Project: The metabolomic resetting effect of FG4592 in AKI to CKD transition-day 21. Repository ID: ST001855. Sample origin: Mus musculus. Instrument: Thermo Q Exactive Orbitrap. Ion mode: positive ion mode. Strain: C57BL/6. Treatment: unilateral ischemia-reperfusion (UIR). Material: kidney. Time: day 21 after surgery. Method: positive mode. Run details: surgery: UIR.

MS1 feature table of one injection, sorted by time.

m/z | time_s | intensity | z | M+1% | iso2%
241.2 | 208 | 6.7e5 | 1 | 13 | 24
88.0 | 208 | 3.1e5 | - | - | -
99.0 | 208 | 3.0e5 | - | - | -
185.1 | 208 | 2.3e5 | - | - | -
174.1 | 208 | 2.0e5 | - | - | -
182.1 | 210 | 3.5e6 | 1 | 10 | -
171.1 | 210 | 2.0e6 | - | - | -
104.1 | 210 | 1.5e6 | 1 | 5 | -
158.1 | 210 | 4.5e5 | - | - | -
187.1 | 210 | 3.0e5 | - | - | -
205.1 | 211 | 2.8e6 | 1 | 12 | -
101.1 | 211 | 2.0e6 | - | - | -
116.1 | 211 | 1.6e6 | - | - | -
245.1 | 211 | 1.4e6 | - | - | -
128.1 | 211 | 1.3e6 | - | - | -
224.1 | 211 | 1.0e6 | 1 | 14 | -
156.0 | 211 | 7.6e5 | - | - | -
129.1 | 211 | 6.7e5 | - | - | -
152.1 | 211 | 3.4e5 | - | - | -
114.0 | 211 | 3.1e5 | - | - | -
277.1 | 211 | 2.9e5 | - | - | -
239.1 | 211 | 2.6e5 | - | - | -
143.1 | 211 | 2.4e5 | - | - | -
148.1 | 211 | 2.0e5 | - | - | -
145.0 | 213 | 2.7e6 | - | - | -
176.0 | 213 | 1.4e6 | 1 | 8 | -
138.1 | 213 | 5.7e5 | - | - | -
99.1 | 213 | 3.9e5 | - | - | -
230.1 | 213 | 2.9e5 | - | - | -
121.1 | 213 | 2.4e5 | - | - | -
153.0 | 214 | 1.4e6 | - | - | -
327.0 | 214 | 6.1e5 | - | - | -
140.1 | 214 | 3.9e5 | - | - | -
213.1 | 214 | 3.2e5 | - | - | -
248.1 | 214 | 3.0e5 | - | - | -
153.1 | 216 | 4.8e5 | - | - | -
187.1 | 216 | 3.3e5 | - | - | -
230.1 | 216 | 2.9e5 | - | - | -
294.2 | 217 | 3.7e6 | - | - | -
160.0 | 217 | 8.6e5 | - | - | -
